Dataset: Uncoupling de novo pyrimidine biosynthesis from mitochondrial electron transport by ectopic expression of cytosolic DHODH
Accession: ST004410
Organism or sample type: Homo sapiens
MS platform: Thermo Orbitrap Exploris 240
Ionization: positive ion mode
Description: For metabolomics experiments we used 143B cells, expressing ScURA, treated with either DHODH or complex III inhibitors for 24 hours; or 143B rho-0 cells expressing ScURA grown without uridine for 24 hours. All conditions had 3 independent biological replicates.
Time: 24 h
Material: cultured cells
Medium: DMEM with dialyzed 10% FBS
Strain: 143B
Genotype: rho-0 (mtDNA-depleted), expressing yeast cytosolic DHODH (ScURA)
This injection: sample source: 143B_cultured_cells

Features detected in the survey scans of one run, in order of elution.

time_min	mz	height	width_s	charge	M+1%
9.14	273.037	3.9e5	13	-	-
9.15	706.656	1.9e5	35	-	-
9.15	589.045	1.9e5	8	-	-
9.15	712.151	8.2e4	30	-	-
9.15	213.093	7.7e4	16	-	-
9.17	706.370	6.2e5	30	-	-
9.17	405.010	4.8e5	11	1	11
9.17	618.450	3.3e5	39	-	-
9.17	618.575	1.7e5	22	-	-
9.17	766.855	8.9e4	7	-	-
9.18	584.089	5.3e5	10	1	18
9.18	617.698	3.7e5	33	1	22
9.20	618.325	6.1e5	35	-	-
9.20	250.038	3.2e5	13	-	-
9.20	705.797	3.1e5	34	-	-
9.20	725.926	2.0e5	16	1	25
9.20	830.591	8.2e4	7	-	-
9.21	706.513	3.9e5	36	-	-
9.21	422.036	2.2e5	15	-	-
9.21	823.429	1.6e5	21	3	127
9.21	712.008	1.5e5	8	-	-
9.21	741.904	1.2e5	15	-	-
9.21	830.676	1.1e5	6	-	-
9.21	662.898	9.4e4	14	-	-
9.21	747.907	6.3e4	15	-	-
9.23	291.130	8.0e5	9	1	12
9.23	705.940	5.4e5	37	-	-
9.23	605.980	2.7e5	13	-	-
9.23	546.999	8.9e4	12	-	-
9.23	830.508	8.7e4	12	-	-
9.23	594.937	7.9e4	6	-	-
9.23	611.067	7.9e4	14	-	-
9.23	661.900	7.7e4	18	-	-
9.23	857.571	7.3e4	10	-	-
9.23	531.989	6.9e4	18	-	-
9.23	679.640	6.7e4	14	-	-
9.25	706.226	8.3e5	38	-	-
9.25	627.949	2.7e5	14	1	29
9.25	97.991	1.5e5	308	-	-
9.25	247.094	1.4e5	12	-	-
